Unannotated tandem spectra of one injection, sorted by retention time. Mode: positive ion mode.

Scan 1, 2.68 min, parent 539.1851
137.0574 16
175.0437 15
181.0591 22
189.1023 19
227.1841 20
228.9162 22
236.1428 15
253.0820 17
255.0688 14
258.7393 24
283.0802 16
285.0838 19
400.1553 16
420.0939 15
445.1313 18
497.1542 16
526.9758 17
539.1816 100

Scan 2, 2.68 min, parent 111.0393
87.0037 65
89.0009 56
96.0033 60
99.0151 100

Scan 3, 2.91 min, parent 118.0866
98.4889 14
118.0858 100

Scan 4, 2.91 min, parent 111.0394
79.0148 100
87.0055 93
88.0227 70
100.0258 85

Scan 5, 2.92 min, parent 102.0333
79.0148 97
88.0226 100
97.0285 13

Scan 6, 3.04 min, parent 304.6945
98.9749 48
109.0649 47
129.0893 58
155.0952 55
177.1091 53
179.0989 54
181.0489 100
193.0648 53
207.0598 49
225.0557 44
232.1445 62
238.1909 56
265.9809 54
282.1077 48
283.0869 52
290.1882 48
296.6923 45
303.1785 46

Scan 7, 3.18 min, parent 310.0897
99.0797 52
107.0830 54
155.1100 50
157.0745 47
163.1161 65
191.0729 44
209.1618 57
211.0694 39
211.1763 51
225.0496 38
259.1199 63
263.1031 59
291.1027 84
292.1058 50
293.1690 52
295.0543 40
308.1170 48
310.0901 100

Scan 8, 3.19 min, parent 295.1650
119.0842 35
133.0653 39
135.0794 41
139.0486 42
149.1351 31
159.0791 35
171.0350 46
176.0842 52
187.1119 54
214.0373 34
247.0808 30
254.0253 43
258.1418 33
261.0404 42
271.0692 30
277.1787 55
278.1815 33
295.1623 100

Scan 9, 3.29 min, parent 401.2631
99.0797 51
133.0883 49
157.0895 52
169.1268 53
174.8937 55
208.1395 57
233.1129 50
265.1450 48
266.1396 45
276.1592 52
278.9213 54
309.1891 53
339.1352 57
384.2352 100
385.7525 46
392.7396 51
393.2460 54
399.3006 46

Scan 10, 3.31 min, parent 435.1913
107.0493 55
122.0395 24
127.1115 21
133.0606 49
139.0484 85
159.0590 25
181.0462 42
193.0951 26
195.0780 28
207.0654 29
229.1568 23
257.1588 29
283.0800 31
350.1769 27
362.2162 25
374.1320 22
399.2290 25
435.1900 100

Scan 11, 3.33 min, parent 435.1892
107.0465 100
113.0577 27
133.0665 24
133.0845 57
139.0503 47
140.0712 25
154.0915 25
169.0543 27
181.0533 25
233.0795 36
252.1181 24
256.9866 23
259.1230 23
347.1998 27
412.1253 24
417.1528 28
433.2353 36
435.1949 51

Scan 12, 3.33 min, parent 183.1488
97.9668 18
100.0835 44
109.1001 48
116.9869 43
117.9824 18
123.0430 61
125.0578 51
141.9567 34
156.1403 100
157.1467 30
159.9694 78
160.9751 28
165.0921 22
167.1085 35
168.1895 21
172.0789 38
183.1511 81

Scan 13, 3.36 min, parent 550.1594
101.0564 24
133.9702 25
156.0745 23
185.0860 23
219.0687 23
234.9863 26
257.1779 26
267.1491 25
275.0833 28
337.1048 40
338.1089 23
339.1208 29
339.1644 24
343.0967 26
427.2460 26
528.4962 32
548.1997 24
550.1594 100

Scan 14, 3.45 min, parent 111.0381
87.0036 100
92.9465 26
97.0305 38
99.0085 39

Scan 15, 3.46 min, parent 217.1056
111.0754 38
141.0966 36
181.1210 56
194.9697 51
195.0419 82
195.0639 26
198.7715 36
199.1164 52
201.1158 53
217.1083 100

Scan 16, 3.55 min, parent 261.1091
99.0401 50
123.0893 55
127.1092 47
153.0495 32
183.1331 38
203.0673 40
205.0536 48
207.1460 38
217.9873 38
219.1011 29
221.1155 31
225.1420 28
227.1300 31
227.1570 30
230.1781 35
234.2251 34
256.9803 26
261.1110 100

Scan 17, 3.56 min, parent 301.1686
99.0401 37
112.0791 41
135.1164 51
149.0937 44
163.0627 50
163.1082 48
196.0900 42
210.1174 37
213.1017 48
227.1291 81
231.1502 48
247.1275 56
265.1430 51
282.1576 38
283.1514 100
283.1937 38
284.1513 50
286.0847 48

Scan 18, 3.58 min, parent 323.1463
85.0639 16
119.0841 13
121.0708 17
125.0890 17
143.1061 13
163.1033 11
170.1184 14
181.0569 19
183.0982 16
189.1158 12
213.1336 13
229.1327 14
230.9237 11
237.1060 14
267.2369 13
289.2068 11
305.1372 12
323.1444 100

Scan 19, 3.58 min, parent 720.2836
134.0692 8
137.0620 10
181.0494 100
182.0526 9
189.0475 11
199.0589 13
225.0884 12
313.1517 10
331.1550 9
343.1077 20
344.0998 9
349.1807 10
355.1533 8
661.7107 10
675.2384 10
676.4425 9
680.7303 11
710.3874 9

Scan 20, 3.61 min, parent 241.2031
85.0621 33
99.0402 40
121.0621 39
121.9825 38
123.1159 46
124.1215 32
127.0779 38
166.9005 32
179.1415 32
188.1549 36
191.0757 39
195.1198 38
199.1866 49
201.1300 32
203.8485 36
223.1719 47
225.1090 48
241.2036 100

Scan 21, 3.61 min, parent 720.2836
139.0732 29
143.1038 29
181.0504 100
187.0739 37
189.0531 35
199.0560 44
209.0814 32
221.1126 29
223.1303 33
331.1539 39
343.1070 58
441.0848 29
622.3260 29
632.6089 54
638.1509 29
673.2314 34
674.2885 31
688.4911 44

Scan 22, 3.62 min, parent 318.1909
107.0483 53
108.0541 44
123.1136 44
133.0699 100
135.1163 44
150.0638 49
163.1110 59
164.1129 51
184.9888 40
187.1128 50
203.1282 61
223.0976 64
228.1319 40
259.0848 60
277.1678 54
281.1574 49
289.1225 54
296.1208 45

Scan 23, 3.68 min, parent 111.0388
87.0027 88
88.0219 100
93.0482 35
96.0072 40
99.0106 72
101.8595 48
111.0399 85

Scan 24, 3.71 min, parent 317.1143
107.0535 56
127.1071 46
144.1068 49
149.0612 83
150.0664 57
170.8245 79
175.1332 44
185.0402 52
189.1379 47
201.0033 42
265.1354 45
267.0316 43
283.1778 48
284.1952 70
297.2063 52
299.1404 58
305.0958 51
317.1160 100

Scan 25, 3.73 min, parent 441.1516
133.0905 17
151.0763 19
159.0466 15
165.0693 18
184.0734 17
211.1360 24
267.0974 21
291.0796 15
293.1385 17
322.1439 17
374.1631 19
395.9394 16
398.0624 13
400.2667 16
413.1716 22
415.9848 15
439.2895 29
441.1512 100

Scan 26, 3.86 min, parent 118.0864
117.0515 25
117.9804 14
118.0343 23
118.0860 100

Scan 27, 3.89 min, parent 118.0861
112.2665 12
118.0860 100

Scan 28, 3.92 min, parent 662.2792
151.1740 75
173.0584 57
177.0536 82
178.0575 57
181.0498 100
206.7796 51
209.0809 80
209.0851 53
210.0926 81
211.0406 55
213.0380 58
264.0865 51
331.1111 53
351.2121 58
357.1251 52
393.1909 51
417.1498 54
430.9359 53

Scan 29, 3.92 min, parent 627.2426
177.0959 45
181.0534 36
191.0722 100
209.0412 38
209.0765 69
210.0599 32
258.0747 34
267.1688 38
299.0872 42
311.6936 36
323.0150 37
327.1260 30
327.1691 30
351.2195 36
355.1169 57
358.9888 30
393.4669 32
609.3076 33

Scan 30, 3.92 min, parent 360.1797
95.0473 48
105.0317 80
125.1002 52
133.0859 52
152.0674 44
163.0769 100
164.0788 55
167.0803 34
191.1059 41
201.1300 38
205.1590 37
228.0418 41
229.1449 41
300.0988 37
301.0707 38
305.1825 48
308.1947 39
329.1084 42

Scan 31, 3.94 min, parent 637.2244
125.0957 39
146.9846 37
171.1207 39
173.1106 45
193.0730 35
221.0830 36
221.1303 35
238.0620 46
283.1737 42
307.9112 46
312.6805 43
327.8706 46
351.2045 36
439.1355 38
440.1415 45
605.1862 34
635.1849 52
637.2297 100

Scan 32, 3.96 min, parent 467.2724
135.0862 50
139.0512 42
160.1111 43
163.0830 48
167.0725 49
177.0958 44
223.0974 50
263.1578 44
270.9053 45
273.1282 42
283.1234 48
286.1150 45
293.2165 42
374.1550 50
446.3019 62
449.2482 56
465.2646 64
467.2682 100

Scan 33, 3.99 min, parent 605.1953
153.0912 48
179.0748 49
209.0629 72
261.1429 52
287.0841 47
301.1429 50
318.0498 49
342.0921 59
345.2245 43
387.1561 43
413.2155 49
434.3343 45
494.2989 47
543.2213 47
547.1807 44
561.1117 57
590.7353 43
605.1990 100

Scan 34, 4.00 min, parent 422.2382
91.0550 43
151.0737 47
181.0435 55
187.0982 43
198.1218 48
209.0899 56
214.1128 46
227.1281 48
229.1417 53
245.1327 45
248.2099 52
261.1334 47
351.2491 57
384.1767 47
387.2019 100
388.2016 98
403.2331 62
406.8155 47

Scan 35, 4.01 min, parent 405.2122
125.1010 100
144.0804 43
157.0845 66
171.1024 39
183.1439 47
202.1038 39
213.1104 50
227.1313 81
243.1282 55
264.0972 43
304.0616 37
311.1181 41
315.1636 41
315.2024 58
353.2340 42
369.2213 41
373.2206 59
387.2048 54

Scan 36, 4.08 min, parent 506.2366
147.1197 53
159.1268 62
166.8235 55
167.0958 46
169.1010 50
179.0457 53
179.0643 57
185.0970 51
227.1272 46
259.0881 53
265.1386 51
290.1523 49
309.1485 100
310.1479 61
413.1070 47
465.0150 57
470.2683 50
472.2145 49

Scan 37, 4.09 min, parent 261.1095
98.1066 13
128.0816 16
145.0797 13
159.9679 14
172.9904 18
179.1415 20
180.0286 10
181.1586 14
193.0703 9
195.1364 10
201.0765 11
219.0512 17
225.1481 32
225.9602 20
226.1515 13
243.1579 13
244.1801 10
261.1127 100

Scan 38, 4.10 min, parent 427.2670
123.0453 14
143.1086 20
149.0987 12
203.1495 20
220.0822 15
257.0824 13
277.0917 15
291.2084 13
293.1963 18
362.9432 18
366.1847 15
389.1491 13
405.4256 20
408.2685 14
412.2346 13
413.2321 17
425.2065 12
427.2675 100

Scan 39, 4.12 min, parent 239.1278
105.0332 44
129.1006 12
138.0903 7
152.8333 7
154.0991 6
163.0772 100
164.0747 8
164.8753 2
165.9286 3
177.0907 8
192.1296 10
193.0980 4
223.1214 9
239.1307 10

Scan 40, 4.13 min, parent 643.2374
123.0453 51
151.0787 62
165.0719 58
167.0701 52
191.0647 50
191.0839 63
203.0858 53
225.0758 50
278.1882 56
281.0836 71
315.1250 52
320.8785 50
330.1027 49
377.1299 63
397.2656 50
417.1776 54
464.2823 55
643.2327 100

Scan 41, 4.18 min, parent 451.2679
114.1024 68
157.0822 59
189.1134 64
205.1180 68
209.0822 59
227.1243 74
288.1230 64
310.1130 63
388.1971 83
407.6746 62
410.2757 70
413.0426 60
413.2345 76
433.1345 75
436.2222 59
439.1251 61
449.2466 100
451.2649 94

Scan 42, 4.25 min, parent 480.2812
109.0650 57
123.0387 63
227.1261 76
228.1260 65
245.0602 53
245.1442 54
246.1319 74
247.1434 54
261.0984 54
266.1756 57
276.1628 80
294.2424 69
297.1926 58
327.1190 79
393.2346 55
427.2876 77
443.2476 100
446.2311 73

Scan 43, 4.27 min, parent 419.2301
99.0442 31
171.1442 44
175.1069 33
183.1091 33
193.0511 40
197.1159 35
217.1448 31
229.1480 34
231.1171 51
245.1371 80
285.1789 38
340.0623 36
352.0957 48
369.2218 62
385.2649 56
387.2390 100
401.2145 47
419.2335 90

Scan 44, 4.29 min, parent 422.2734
97.0971 15
125.1030 15
128.9244 15
171.0973 32
189.1128 31
217.1438 42
218.1485 14
227.1333 28
228.1318 17
245.1367 39
262.9097 14
369.2267 50
369.2610 20
385.2296 16
387.2372 100
388.2399 24
403.2909 15
405.2494 21

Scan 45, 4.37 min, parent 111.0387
77.9986 25
88.0247 20
98.5108 61
99.0105 19
99.5315 100

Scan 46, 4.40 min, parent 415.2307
125.0958 34
125.9020 29
126.1006 34
127.0758 33
143.1039 59
153.0940 31
167.1061 29
171.1105 29
201.1640 31
227.1315 31
241.1733 33
246.1382 34
335.2152 34
353.0141 30
363.2617 35
379.2447 31
401.3096 29
415.2341 100

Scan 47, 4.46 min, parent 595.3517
89.0595 47
102.0663 46
146.0895 100
155.1026 43
183.8792 69
222.0922 45
229.1479 42
249.1130 58
251.1345 49
265.1613 44
326.8924 47
348.1119 43
351.2084 50
377.1954 45
539.3638 42
567.9659 55
592.3606 44
593.3080 71

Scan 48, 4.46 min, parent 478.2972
101.0574 74
151.1129 56
181.1239 71
197.0768 86
223.0680 65
233.0767 70
247.1339 67
250.0708 65
269.0959 60
271.0561 71
274.1282 65
307.1130 65
366.6756 59
385.0932 66
441.2384 88
443.2670 78
445.2111 78
478.2934 100

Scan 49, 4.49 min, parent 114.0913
96.0792 13
114.0914 100

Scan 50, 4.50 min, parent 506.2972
123.0475 47
173.0976 53
181.1238 52
207.1027 54
227.1266 100
242.1806 64
245.1382 67
263.0839 53
263.1709 54
280.1678 47
283.1604 48
302.1755 48
340.1465 52
359.1395 53
429.2621 52
471.2542 73
473.2733 46
489.1330 57

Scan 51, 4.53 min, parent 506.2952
101.0204 43
131.0709 42
177.1118 41
181.1212 51
203.0262 41
219.1395 41
227.1361 100
241.8188 55
268.8904 45
270.9317 52
281.1669 41
295.0988 53
374.2860 54
434.0903 41
438.9664 48
453.2374 47
460.0129 48
471.2602 58

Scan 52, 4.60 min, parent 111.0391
77.9951 17
87.0037 76
88.0247 100
96.0111 83
100.0359 68

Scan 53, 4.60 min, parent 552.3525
124.0840 47
165.0899 39
176.0843 40
189.1270 39
253.0538 47
255.9651 41
280.0915 48
336.2205 40
342.3023 39
365.1320 44
371.0896 49
383.1454 44
442.0502 53
456.1500 41
482.3294 53
516.2841 39
536.3545 53
552.3527 100

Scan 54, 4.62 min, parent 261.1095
106.0836 29
131.0482 36
140.0056 36
160.0812 40
171.0793 26
187.0577 22
209.1591 38
226.1486 22
227.2441 28
251.1283 11
261.1120 100

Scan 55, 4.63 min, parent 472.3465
97.0717 23
129.1306 30
133.0860 49
173.1566 38
223.1362 26
239.1307 24
240.1431 25
267.1558 24
283.1738 23
322.8614 24
371.2195 29
393.2304 27
411.2907 31
440.2294 23
455.3193 73
456.2728 22
456.3227 54
472.3482 100

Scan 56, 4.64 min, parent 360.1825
85.0621 22
95.0900 26
105.0316 35
155.1076 21
161.0938 27
163.0731 100
179.1149 38
205.1591 23
217.1869 22
225.1452 21
240.2356 30
241.0744 27
251.1912 27
307.1826 30
309.1998 26
323.2222 21
323.9267 24
345.0180 27

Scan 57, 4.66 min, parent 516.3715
89.0591 21
110.0261 18
111.0838 19
133.0902 24
137.0969 22
141.0966 21
173.1509 19
173.1839 24
180.9473 18
217.1781 20
263.1322 22
305.1720 22
398.8480 32
443.2501 21
461.2939 24
499.3505 41
514.3025 21
516.3715 100

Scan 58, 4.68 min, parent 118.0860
88.0843 2
118.0862 100

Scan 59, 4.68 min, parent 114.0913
96.8074 18
114.0913 100

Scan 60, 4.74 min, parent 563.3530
131.0618 52
160.1038 39
165.1281 47
217.0962 50
241.1115 40
247.1371 56
251.1661 50
267.1656 38
290.0800 45
295.1911 45
321.1635 41
327.1477 52
347.2520 35
359.2150 43
365.2862 100
502.3094 38
527.3046 45
563.3571 47

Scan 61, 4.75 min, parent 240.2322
81.0745 1
113.0219 7
123.0762 8
163.0679 9
171.8471 9
173.0035 11
192.0938 11
195.0144 1
205.1193 9
207.1028 11
209.1447 8
217.1196 14
223.0591 6
223.1393 8
240.2317 100

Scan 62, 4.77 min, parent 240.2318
89.0572 27
103.8716 14
105.0337 50
121.0949 19
125.0691 19
125.0957 23
163.0782 64
175.1674 8
182.1285 27
223.1125 27
240.2349 100

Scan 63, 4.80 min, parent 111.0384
83.0011 9
87.0018 83
88.0209 79
96.0091 100

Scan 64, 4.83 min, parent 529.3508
109.0275 32
140.1466 33
179.1468 45
226.1425 38
227.1181 32
253.1958 38
264.0585 31
289.1056 37
306.1800 35
355.2134 35
365.2191 38
399.6941 35
402.2776 32
457.3689 52
459.2798 32
469.1135 33
527.3156 34
529.3486 100

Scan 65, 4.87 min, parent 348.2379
83.0880 28
107.0850 20
113.0620 20
113.9983 28
143.1086 42
149.0549 21
157.8079 30
165.0897 22
182.0721 20
189.1094 100
203.0602 40
217.1605 22
232.9855 17
311.1919 25
313.2007 47
313.2334 22
314.2076 24
314.2433 17

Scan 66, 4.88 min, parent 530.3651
107.0871 89
173.1629 82
192.1378 82
209.1503 96
209.1733 70
251.0179 80
275.1955 87
282.8828 100
288.9163 62
292.1964 79
349.2625 89
350.2589 76
351.2269 82
373.2483 87
477.3082 63
495.3340 66
511.2099 75
519.0108 80

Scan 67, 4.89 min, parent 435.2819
97.0599 33
97.0991 34
127.1093 34
139.0497 28
147.1148 19
177.0509 20
220.9353 33
229.0726 33
233.1191 28
312.1781 18
319.8607 23
322.2794 26
349.2180 27
350.8433 23
375.2173 22
381.2213 24
417.2912 28
435.2824 100

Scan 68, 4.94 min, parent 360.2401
87.0668 19
91.0513 25
99.0857 19
135.1141 23
149.0648 19
153.0989 29
163.0749 100
163.1162 21
165.0835 24
174.1061 23
182.1286 28
218.1607 22
299.0564 24
301.0713 21
302.8395 27
324.2060 19
327.0471 21
344.1621 23

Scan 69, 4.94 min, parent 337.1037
95.0532 73
125.0358 48
127.1497 71
149.1303 90
173.1160 100
181.0838 97
187.1093 55
213.1600 73
257.1527 78
275.7434 53
282.2581 59
282.2915 81
285.1477 81
301.1985 90
317.3699 82
335.2151 60
335.2479 51
335.2875 71

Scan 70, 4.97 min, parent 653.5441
75.0425 9
119.0886 11
146.0896 9
188.0951 9
199.1279 9
207.1029 10
239.1771 9
291.2427 10
303.1339 10
314.0358 11
331.1983 9
336.8551 9
337.1062 10
337.9177 10
338.2666 100
339.2712 34
559.1698 10
583.8187 10

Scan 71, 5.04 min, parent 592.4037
118.0884 33
153.0890 37
161.8643 39
175.1095 37
177.0986 37
183.1037 42
223.1393 36
227.1281 100
227.2141 42
319.1928 46
340.9684 41
395.1961 39
399.2375 47
402.2299 36
439.2666 64
539.3506 44
559.3245 34
590.4269 40

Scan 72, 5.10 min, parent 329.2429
98.9840 29
115.0791 43
129.0667 30
130.0502 100
130.0685 36
149.0647 32
154.0942 29
183.1790 29
209.1102 30
216.8941 35
238.2278 28
273.1877 28
295.2287 27
308.8923 28
312.2098 29
313.2152 31
313.2504 33
329.2392 53

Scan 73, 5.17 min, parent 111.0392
79.0166 81
87.0018 83
97.0266 69
97.0403 69
99.0094 62
100.1312 19
102.9416 16
111.0393 100

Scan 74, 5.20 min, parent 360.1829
79.0361 24
105.0316 25
113.0557 17
135.0793 18
149.0574 16
163.0761 100
163.1440 22
164.0772 18
223.2075 20
226.1186 18
262.1528 22
268.1184 22
275.0570 20
323.2258 16
328.1731 37
331.2087 16
334.9383 15
337.9246 16

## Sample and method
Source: Homo sapiens
Mass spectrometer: maXis
Study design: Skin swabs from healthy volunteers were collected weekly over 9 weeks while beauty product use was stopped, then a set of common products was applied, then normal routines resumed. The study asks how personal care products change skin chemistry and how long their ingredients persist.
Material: skin swab, Foot
Clinical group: healthy
Method: C18 positive ESI, maXis Q-TOF
Time: week 9
Treatment: personal products resumed
Project: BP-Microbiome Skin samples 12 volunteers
